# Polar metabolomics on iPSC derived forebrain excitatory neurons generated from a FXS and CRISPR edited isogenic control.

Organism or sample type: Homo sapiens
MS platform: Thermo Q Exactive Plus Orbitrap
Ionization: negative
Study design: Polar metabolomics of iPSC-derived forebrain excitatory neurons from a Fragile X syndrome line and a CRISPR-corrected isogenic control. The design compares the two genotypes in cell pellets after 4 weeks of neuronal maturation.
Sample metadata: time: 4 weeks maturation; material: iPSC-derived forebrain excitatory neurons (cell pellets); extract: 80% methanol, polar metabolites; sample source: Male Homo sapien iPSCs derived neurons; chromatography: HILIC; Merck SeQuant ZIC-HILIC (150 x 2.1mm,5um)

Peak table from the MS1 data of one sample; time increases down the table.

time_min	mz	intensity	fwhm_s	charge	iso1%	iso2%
0.69	135.044	3.9e4	9	-	-	-
0.69	157.086	3.7e4	7	-	-	-
0.72	121.029	1.9e5	12	-	-	-
0.72	130.929	4.6e4	9	-	-	-
0.72	126.055	4.0e4	10	-	-	-
0.76	189.089	1.0e5	76	-	-	-
0.76	207.088	9.1e4	87	-	-	-
0.76	151.070	7.2e4	90	-	-	-
0.76	188.082	6.9e4	13	-	-	-
0.76	206.068	6.6e4	68	-	-	-
0.76	173.065	6.3e4	7	-	-	-
0.76	174.030	6.3e4	29	-	-	-
0.76	124.059	6.3e4	70	-	-	-
0.76	221.068	6.3e4	4	-	-	-
0.76	216.052	6.2e4	25	-	-	-
0.76	194.056	5.6e4	12	-	-	-
0.76	188.065	5.3e4	22	-	-	-
0.76	214.092	5.3e4	12	-	-	-
0.76	151.014	5.1e4	20	-	-	-
0.76	190.081	5.1e4	39	-	-	-
0.76	197.046	4.9e4	7	-	-	-
0.76	85.039	4.7e4	6	-	-	-
0.76	192.041	4.5e4	32	-	-	-
0.76	107.031	4.5e4	12	-	-	-
0.76	185.154	4.4e4	6	-	-	-
0.76	148.014	4.4e4	16	-	-	-
0.76	167.107	4.3e4	7	-	-	-
0.76	125.054	4.0e4	6	-	-	-
0.76	120.043	4.0e4	6	-	-	-
0.76	238.093	3.5e4	6	-	-	-
0.76	229.092	3.4e4	6	-	-	-
0.76	298.143	3.1e4	4	-	-	-
0.79	171.030	5.6e4	66	-	-	-
0.79	93.027	5.2e4	9	-	-	-
0.79	124.039	5.1e4	29	-	-	-
0.79	93.019	4.5e4	7	-	-	-
0.79	156.041	3.7e4	9	-	-	-
0.84	121.029	1.7e5	9	-	-	-
0.84	154.025	3.9e4	9	-	-	-
0.84	90.970	3.4e4	7	-	-	-
0.86	95.979	4.7e4	13	-	-	-
0.86	165.018	4.4e4	16	-	-	-
0.86	217.109	3.9e4	6	-	-	-
0.86	80.010	3.9e4	6	-	-	-
0.86	105.032	3.7e4	6	-	-	-
0.88	217.084	6.6e4	6	-	-	-
0.88	139.014	6.1e4	25	-	-	-
0.88	186.067	6.1e4	68	-	-	-
0.88	129.045	5.3e4	22	-	-	-
0.88	175.098	4.6e4	6	-	-	-
0.88	136.998	4.3e4	12	-	-	-
0.88	162.041	4.1e4	6	-	-	-
0.88	103.029	4.1e4	10	-	-	-
0.88	85.003	4.0e4	6	-	-	-
0.91	110.071	4.7e4	26	-	-	-
0.91	163.025	4.4e4	16	-	-	-
0.93	92.974	4.5e4	22	-	-	-
0.93	188.939	3.8e4	10	-	-	-
0.93	151.039	3.7e4	10	-	-	-
0.93	160.014	3.6e4	10	-	-	-
0.96	121.029	1.9e5	13	-	-	-
0.96	139.006	5.0e4	33	-	-	-
0.96	185.154	4.3e4	9	-	-	-
0.98	147.019	3.2e4	7	-	-	-
1.01	163.070	6.7e4	19	-	-	-
1.01	192.088	5.5e4	34	-	-	-
1.01	107.031	5.3e4	12	-	-	-
1.01	175.098	5.3e4	6	-	-	-
1.01	194.056	5.1e4	16	-	-	-
1.01	221.068	4.8e4	17	-	-	-
1.01	168.077	4.6e4	10	-	-	-
1.01	214.092	4.5e4	9	-	-	-
1.01	234.063	4.2e4	4	-	-	-
1.01	174.049	4.1e4	7	-	-	-
1.01	181.072	3.9e4	15	-	-	-
1.01	157.086	3.7e4	9	-	-	-
1.01	202.109	3.6e4	9	-	-	-
1.01	136.039	3.6e4	10	-	-	-
1.03	135.044	4.6e4	20	-	-	-
1.03	127.014	4.6e4	31	-	-	-
1.03	219.052	3.5e4	6	-	-	-
1.03	96.019	3.1e4	7	-	-	-
1.05	106.036	8.5e4	9	-	-	-
1.05	93.027	4.6e4	16	-	-	-
1.05	178.025	4.0e4	10	-	-	-
1.08	95.979	4.4e4	6	-	-	-
1.08	198.042	4.0e4	10	-	-	-
1.08	99.925	3.6e4	9	-	-	-
1.13	182.963	7.8e4	63	-	-	-
1.13	151.014	5.3e4	12	-	-	-
1.13	71.013	5.1e4	22	-	-	-
1.13	163.050	4.5e4	6	-	-	-
1.13	174.030	3.6e4	7	-	-	-
1.15	115.003	1.0e5	106	-	-	-
1.15	143.070	5.2e4	76	-	-	-
1.15	188.939	3.7e4	6	-	-	-
1.18	83.032	7.5e4	73	-	-	-
1.18	85.003	6.2e4	16	-	-	-
1.18	99.055	5.8e4	29	-	-	-
1.18	145.059	5.6e4	6	-	-	-
1.18	85.039	5.0e4	16	-	-	-
1.18	163.025	4.7e4	6	-	-	-
1.18	204.052	4.2e4	13	-	-	-
1.18	134.059	3.7e4	6	-	-	-
1.18	112.984	3.6e4	20	-	-	-
1.18	235.083	3.2e4	7	-	-	-
1.22	182.056	5.5e4	25	-	-	-
1.22	124.039	5.2e4	22	-	-	-
1.22	220.101	4.8e4	13	-	-	-
1.22	152.038	3.9e4	9	-	-	-
1.25	166.017	6.1e4	41	-	-	-
1.25	139.006	5.1e4	12	-	-	-
1.25	157.086	4.1e4	6	-	-	-
1.25	173.065	4.0e4	7	-	-	-
1.25	127.075	3.5e4	6	-	-	-
1.27	160.087	4.2e4	6	-	-	-
1.27	95.979	3.9e4	10	-	-	-
1.27	111.008	3.3e4	6	-	-	-
1.30	121.029	1.9e5	13	-	-	-
1.30	171.102	6.1e4	52	-	-	-
1.30	94.037	4.4e4	12	-	-	-
1.30	219.052	3.8e4	6	-	-	-
1.30	166.098	3.2e4	6	-	-	-
1.30	244.906	3.1e4	13	-	-	-
1.32	119.048	6.9e4	63	-	-	-
1.32	93.019	5.6e4	35	-	-	-
1.32	103.998	4.2e4	6	-	-	-
1.32	130.929	3.8e4	12	-	-	-
1.35	155.045	6.7e4	64	-	-	-
1.35	168.041	5.6e4	38	-	-	-
1.35	179.093	4.8e4	7	-	-	-
1.35	108.027	3.6e4	16	-	-	-
1.37	136.998	5.9e4	33	-	-	-
1.37	188.939	4.2e4	6	-	-	-
1.37	85.998	3.7e4	12	-	-	-
1.39	127.014	5.8e4	22	-	-	-
1.39	134.059	4.9e4	12	-	-	-
1.39	151.025	4.4e4	6	-	-	-
1.39	124.039	4.2e4	6	-	-	-
1.39	229.121	3.3e4	4	-	-	-
1.42	215.068	1.1e5	54	-	-	-
1.42	164.057	9.1e4	35	-	-	-
1.42	197.058	8.6e4	42	-	-	-
1.42	188.082	8.4e4	39	-	-	-
1.42	176.065	7.4e4	52	-	-	-
1.42	123.038	7.0e4	58	-	-	-
1.42	112.003	6.2e4	33	-	-	-
1.42	149.071	6.2e4	35	-	-	-
1.42	199.098	6.2e4	31	-	-	-
1.42	175.025	6.1e4	15	-	-	-
1.42	245.116	6.0e4	4	-	-	-
1.42	208.062	5.8e4	44	-	-	-
1.42	167.045	5.8e4	29	-	-	-
1.42	178.081	5.5e4	22	-	-	-
1.42	163.069	5.3e4	32	-	-	-
1.42	153.066	5.2e4	32	-	-	-
1.42	103.029	5.2e4	29	-	-	-
1.42	211.081	4.8e4	6	-	-	-
1.42	178.025	4.8e4	25	-	-	-
1.42	217.109	4.8e4	10	-	-	-
1.42	207.052	4.4e4	10	-	-	-
1.42	163.050	4.4e4	16	-	-	-
1.42	192.041	4.1e4	12	-	-	-
1.42	234.078	3.1e4	4	-	-	-
1.44	115.039	5.3e4	55	-	-	-
1.49	174.030	5.3e4	33	-	-	-
1.49	151.039	3.5e4	7	-	-	-
1.52	108.044	8.4e4	49	-	-	-
1.52	180.041	8.3e4	28	-	-	-
1.52	221.068	7.2e4	4	-	-	-
1.52	145.059	6.4e4	28	-	-	-
1.52	166.025	5.6e4	16	-	-	-
1.52	85.003	5.5e4	7	-	-	-
1.52	147.075	5.4e4	36	-	-	-
1.52	165.018	5.2e4	10	-	-	-
1.52	125.054	5.1e4	16	-	-	-
1.52	190.081	5.0e4	26	-	-	-
1.52	143.070	4.9e4	23	-	-	-
1.52	154.025	4.5e4	12	-	-	-
1.52	269.079	4.2e4	7	-	-	-
1.52	231.108	3.6e4	4	-	-	-
1.52	232.120	3.4e4	17	-	-	-
1.52	147.038	3.1e4	7	-	-	-
1.54	175.098	5.8e4	39	-	-	-
1.54	110.071	5.7e4	39	-	-	-
1.54	72.008	5.4e4	32	-	-	-
1.54	174.086	5.1e4	32	-	-	-
1.54	135.044	5.0e4	29	-	-	-
1.56	139.014	8.0e4	44	-	-	-
1.56	142.050	7.0e4	32	-	-	-
1.56	119.048	6.9e4	20	-	-	-
1.56	192.088	6.3e4	26	-	-	-
1.56	152.082	6.3e4	83	-	-	-
1.56	151.014	6.0e4	29	-	-	-
1.56	124.039	5.7e4	9	-	-	-
1.56	198.041	5.0e4	13	-	-	-
1.59	106.048	9.3e4	26	-	-	-
1.59	217.084	7.0e4	50	-	-	-
1.59	93.027	6.6e4	32	-	-	-
1.59	121.003	6.2e4	38	-	-	-
